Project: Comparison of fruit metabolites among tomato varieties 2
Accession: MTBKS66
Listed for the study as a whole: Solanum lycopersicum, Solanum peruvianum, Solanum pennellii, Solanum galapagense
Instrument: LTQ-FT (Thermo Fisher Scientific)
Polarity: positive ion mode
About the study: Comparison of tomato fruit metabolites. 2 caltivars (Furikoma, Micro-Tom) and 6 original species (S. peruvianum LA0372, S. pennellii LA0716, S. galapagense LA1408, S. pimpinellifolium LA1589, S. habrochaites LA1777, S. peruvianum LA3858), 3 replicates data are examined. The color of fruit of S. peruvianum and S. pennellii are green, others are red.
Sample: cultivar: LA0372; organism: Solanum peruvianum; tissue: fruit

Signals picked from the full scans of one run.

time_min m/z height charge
23.16 1085.509 7.0e5 -
23.16 378.038 2.5e5 -
23.16 1448.355 2.3e5 -
23.16 1447.967 7.6e4 -
23.19 376.040 2.7e5 -
23.27 235.181 3.4e5 1
23.33 1100.251 3.3e5 2
23.33 1100.001 2.4e5 2
23.33 1099.751 9.1e4 -
23.39 380.033 9.1e4 -
23.45 679.298 4.9e5 1
23.50 457.207 2.4e5 1
23.63 235.181 3.5e5 -
23.81 165.091 1.4e5 -
23.90 378.035 3.6e5 1
23.90 376.039 3.5e5 -
23.96 235.180 3.6e5 1
24.03 235.181 3.5e5 -
24.13 235.181 3.5e5 -
24.19 330.134 2.9e5 1
24.25 235.180 3.8e5 1
24.25 380.032 1.1e5 -
24.36 376.039 3.7e5 -
24.56 235.181 3.5e5 -
24.76 235.180 3.6e5 -
24.76 602.332 1.3e5 1
24.76 529.744 1.0e5 2
24.80 1058.481 2.4e5 1
25.05 224.186 1.7e5 1
25.05 207.159 8.8e4 -
25.11 380.032 1.2e5 1
25.50 235.180 3.6e5 1
25.67 619.208 9.5e4 -
25.67 965.459 7.1e4 -
25.76 284.128 1.9e5 1
25.85 541.264 9.2e4 1
26.09 235.180 3.6e5 -
26.18 314.138 4.3e5 1
26.18 627.269 7.7e4 1
26.40 541.264 7.0e4 1
26.47 235.181 3.2e5 -
26.68 235.181 3.4e5 -
26.95 235.181 3.5e5 -
27.04 235.180 3.7e5 -
27.11 235.181 3.5e5 -
27.67 181.086 9.8e4 -
27.73 235.181 3.3e5 -
28.08 235.181 3.4e5 1
28.38 235.180 3.7e5 -
28.41 460.326 7.1e4 -
28.52 235.181 3.4e5 -
28.75 235.180 3.6e5 1
28.95 235.181 3.4e5 -
29.15 235.181 3.5e5 -
29.19 244.191 1.0e5 1
29.45 235.180 3.5e5 -
29.49 211.096 8.2e4 -
29.58 211.096 2.5e5 1
29.77 380.032 1.2e5 -
29.80 235.181 3.2e5 -
29.90 625.254 1.7e5 1
30.30 235.181 3.6e5 -
30.30 377.041 7.0e4 -
30.36 316.284 2.9e5 -
30.39 235.180 3.7e5 1
30.91 235.180 3.8e5 -
31.39 235.180 3.7e5 -
31.45 318.300 1.1e6 1
31.45 235.180 3.6e5 1
31.48 380.032 1.1e5 -
31.60 235.180 3.7e5 -
32.11 235.180 3.9e5 1
32.63 235.180 4.0e5 -
32.90 235.181 4.0e5 1
32.93 228.196 8.7e4 1
32.99 235.180 4.0e5 1
33.03 228.196 9.0e4 1
33.32 235.180 4.0e5 1
33.65 235.181 3.8e5 -
33.72 235.180 4.0e5 1
33.72 249.206 8.3e4 -
33.78 540.612 9.1e4 -
33.92 609.270 7.0e4 -
33.95 380.032 1.3e5 -
34.07 404.207 1.1e5 -
34.10 387.180 3.1e5 1
34.10 790.379 1.0e5 1
34.13 266.232 4.6e5 1
34.13 249.206 3.7e5 1
34.22 249.206 3.3e5 -
34.25 235.180 3.8e5 -
34.31 235.180 3.5e5 -
34.33 254.090 1.7e5 -
34.48 253.085 8.1e6 1
34.48 505.163 1.6e6 1
34.48 380.032 1.4e5 -
34.48 294.112 1.3e5 -
34.48 377.041 8.2e4 -
34.48 861.358 7.5e4 1
34.51 379.038 7.0e4 1
34.56 235.180 3.8e5 -
34.71 253.086 4.4e5 -
34.71 235.180 4.3e5 1
34.85 235.181 4.0e5 -
34.88 253.086 1.2e5 -
34.91 235.180 4.5e5 -
35.04 253.086 9.9e4 -
35.04 609.270 7.4e4 -
35.39 235.181 4.0e5 -
35.46 235.180 4.5e5 -
35.75 380.032 1.3e5 -
35.81 376.039 4.4e5 1
35.94 235.180 4.4e5 -
36.20 609.270 8.4e4 -
36.25 327.008 1.1e5 1
36.37 235.180 4.7e5 -
36.37 380.032 1.5e5 -
36.51 235.180 4.8e5 1
36.55 380.033 1.1e5 -
36.81 377.041 7.5e4 -
36.88 235.181 4.2e5 1
36.91 379.038 7.0e4 -
37.05 235.180 4.8e5 -
37.10 478.293 4.4e5 1
37.13 236.184 7.2e4 -
37.28 235.181 4.2e5 -
37.41 380.032 1.5e5 -
37.41 379.039 7.0e4 -
37.58 235.180 5.3e5 -
37.58 376.038 5.2e5 1
37.70 236.184 7.2e4 -
37.80 478.293 1.5e5 1
37.80 379.039 7.3e4 -
37.86 235.180 5.1e5 -
38.03 415.212 6.9e5 1
38.03 235.180 5.2e5 1
38.03 432.238 2.2e5 1
38.03 846.444 1.7e5 1
38.03 1023.487 1.4e5 1
38.03 790.244 1.2e5 1
38.03 415.207 8.8e4 -
38.19 235.181 4.7e5 -
38.19 377.041 7.6e4 -
38.31 376.038 5.0e5 -
38.31 380.032 1.5e5 1
38.31 379.039 7.1e4 -
38.41 377.042 7.5e4 -
38.41 379.038 7.4e4 -
38.54 236.184 7.1e4 -
38.57 379.039 7.2e4 -
38.63 235.181 5.2e5 -
38.66 379.038 7.2e4 -
38.75 235.181 4.9e5 -
38.80 520.340 8.3e5 1
38.80 376.039 4.7e5 -
38.80 378.036 4.6e5 -
38.88 235.181 4.9e5 -
38.88 379.039 7.4e4 1
38.94 377.042 7.6e4 -
39.06 235.180 5.4e5 -
39.22 376.039 5.0e5 -
39.28 235.180 5.6e5 1
39.28 376.038 5.5e5 1
39.37 236.184 7.0e4 -
39.40 378.036 5.0e5 -
39.58 236.184 7.7e4 -
39.64 520.340 4.3e5 1
39.66 235.180 5.4e5 -
39.72 376.039 5.2e5 1
39.77 236.184 7.6e4 -
39.86 378.036 4.6e5 1
39.94 454.293 3.3e5 1
40.02 235.181 5.6e5 1
40.02 376.038 5.3e5 1
40.05 379.039 7.4e4 -
40.37 235.181 5.5e5 1
40.63 236.184 8.9e4 -
40.63 379.039 7.6e4 -
40.72 377.042 7.7e4 1
40.81 376.038 5.6e5 -
40.84 235.181 6.0e5 1
40.90 740.523 6.7e5 -
40.95 376.038 5.5e5 1
41.04 741.527 2.9e5 -
41.09 378.036 5.3e5 1
41.15 377.042 7.7e4 -
41.23 236.184 7.7e4 -
41.26 376.038 5.4e5 1
41.40 378.036 5.6e5 -
41.46 236.184 9.2e4 -
41.57 235.181 6.1e5 -
41.57 376.038 5.8e5 1
41.60 540.947 1.0e5 -
41.76 377.042 7.7e4 -
41.85 378.036 4.9e5 -
41.85 376.039 4.8e5 -
41.96 756.556 1.4e5 -
41.99 376.038 5.5e5 -
42.08 235.181 5.9e5 1
42.11 380.032 1.7e5 -
42.14 236.184 7.9e4 -
42.17 376.039 4.9e5 1
42.23 379.039 7.8e4 1
42.46 378.036 5.5e5 -
42.46 377.042 7.9e4 1
42.49 592.450 1.6e5 1
42.54 235.180 6.0e5 -
42.54 376.038 5.6e5 -
42.54 379.039 8.1e4 -
42.57 540.613 1.2e5 -
42.69 376.039 5.2e5 1
42.80 236.184 8.6e4 -
42.83 377.042 7.8e4 -
42.91 376.039 5.2e5 -
42.91 378.036 5.0e5 -
42.96 235.180 6.0e5 -
42.96 496.340 4.9e5 1
43.06 379.039 8.0e4 -
43.12 377.042 8.2e4 -
43.26 235.180 6.4e5 1
43.26 378.035 5.9e5 1
43.26 376.039 5.8e5 -
43.64 235.181 6.4e5 -
43.64 376.038 6.1e5 1
43.67 379.039 7.9e4 -
44.06 235.181 6.5e5 1
44.21 378.037 5.5e5 1
44.28 376.038 5.9e5 -
44.28 378.035 5.9e5 -
44.58 235.181 6.6e5 -
44.58 730.540 8.8e4 -
44.61 377.042 9.0e4 -
44.82 235.180 6.9e5 1
44.82 376.038 5.8e5 1
44.82 379.039 8.8e4 -
44.94 377.042 8.8e4 -
44.97 378.035 5.9e5 -
45.00 236.184 7.5e4 -
45.12 378.036 5.8e5 -
45.12 376.039 5.6e5 -
45.17 376.038 5.8e5 -
45.20 235.181 6.3e5 1
45.32 235.181 6.0e5 -
45.35 714.508 1.3e5 -
45.53 377.042 8.2e4 -
45.65 236.184 9.2e4 -
45.78 379.039 8.5e4 -
45.90 235.181 6.9e5 -
45.93 376.038 5.9e5 -
46.05 378.036 5.5e5 -
46.08 235.181 6.7e5 1
46.08 380.033 1.7e5 -
46.08 377.042 8.4e4 -
46.30 378.036 5.2e5 -
46.39 236.184 8.4e4 -
46.42 378.036 5.5e5 -
46.51 379.039 8.5e4 -
46.54 376.038 5.8e5 -
46.77 235.181 6.7e5 -
46.80 377.042 9.0e4 -
46.89 376.038 5.9e5 1
47.08 235.181 6.6e5 -
47.14 378.036 5.5e5 -
47.17 376.038 5.8e5 -
47.26 235.181 6.1e5 1
47.29 378.035 6.0e5 -
47.41 378.036 5.0e5 -
47.54 377.042 8.5e4 -
47.57 379.039 8.2e4 1
47.69 236.184 9.5e4 -
47.72 378.035 5.8e5 -
47.72 377.042 8.1e4 -
47.99 376.039 5.3e5 -
48.12 376.039 5.1e5 -
48.36 235.180 7.0e5 1
48.36 376.038 6.0e5 1
48.45 379.039 8.4e4 -
48.61 235.180 6.5e5 -
48.70 235.181 6.4e5 -
48.79 378.036 5.6e5 1
49.01 236.184 8.8e4 -
49.04 376.038 5.6e5 1
49.22 235.180 6.9e5 1
49.22 376.038 5.8e5 1
49.41 376.039 5.2e5 1
49.59 236.184 8.5e4 -
49.71 376.038 5.6e5 1
49.71 236.184 8.4e4 -
49.99 378.035 5.6e5 -
50.02 376.038 5.7e5 -
50.05 235.181 6.6e5 1
50.08 376.038 5.8e5 -
50.08 379.039 7.7e4 -
50.14 379.040 7.3e4 -
50.27 379.038 7.5e4 -
50.30 235.181 5.8e5 -
50.43 376.038 5.9e5 1
50.52 379.039 8.3e4 -
50.55 376.039 5.7e5 -
50.65 377.042 8.2e4 1
50.77 377.042 8.2e4 1
50.93 235.180 6.8e5 1
50.93 376.038 6.1e5 1
50.93 236.184 9.0e4 -
51.21 378.035 5.8e5 -
51.21 377.042 8.1e4 -
51.33 376.038 5.7e5 -
51.39 376.039 5.3e5 -
51.39 379.040 7.2e4 -
51.51 235.180 6.5e5 -
51.55 376.039 5.5e5 1
51.70 376.039 4.9e5 -
52.04 380.034 1.6e5 -
52.07 379.039 8.0e4 -
52.16 377.042 8.0e4 -
52.25 235.181 6.7e5 1
52.25 378.035 6.0e5 -
52.31 378.036 5.5e5 -
52.40 376.038 5.9e5 1
52.55 235.181 5.9e5 -
52.67 378.036 5.3e5 -
52.70 236.184 8.4e4 -
52.85 378.037 5.1e5 1
53.00 235.181 6.2e5 -
53.00 376.038 5.2e5 1
53.18 1123.681 2.2e5 -
53.18 236.184 8.2e4 -
53.24 378.036 4.9e5 -
53.30 377.042 7.1e4 -
53.42 378.036 4.8e5 1
53.63 378.035 5.0e5 -
53.63 236.184 9.3e4 -
53.66 380.033 1.4e5 -
53.66 377.042 7.0e4 -
53.78 235.181 5.5e5 -
54.02 380.033 1.4e5 1
54.05 235.181 6.2e5 -
54.05 376.038 5.1e5 -
54.08 378.036 4.9e5 -
54.32 236.184 8.7e4 -
54.74 376.038 4.8e5 -
54.77 235.181 6.6e5 -
54.80 378.035 5.0e5 -
54.92 1124.684 1.4e5 1
55.04 376.038 1.1e6 1
55.04 540.614 3.2e5 3
55.04 380.033 3.0e5 1
55.06 610.286 4.5e5 -
55.09 235.181 8.1e5 1
55.22 308.001 5.7e5 1
55.37 235.181 2.8e5 -
55.57 308.002 5.1e5 -
55.70 308.001 5.2e5 -
55.85 810.931 4.8e5 -
55.85 308.003 4.1e5 -
55.85 310.000 4.0e5 -
55.85 311.996 1.3e5 -
56.01 308.001 7.1e5 -
56.01 309.998 6.1e5 1
56.01 235.181 3.2e5 1
56.01 309.995 8.3e4 -
56.01 265.954 7.4e4 -
56.06 308.002 4.2e5 -
56.47 308.001 5.6e5 -
56.57 308.001 6.8e5 1
56.57 235.181 2.7e5 -
56.64 311.996 1.3e5 -
56.69 235.181 2.6e5 1
56.85 235.181 2.2e5 -
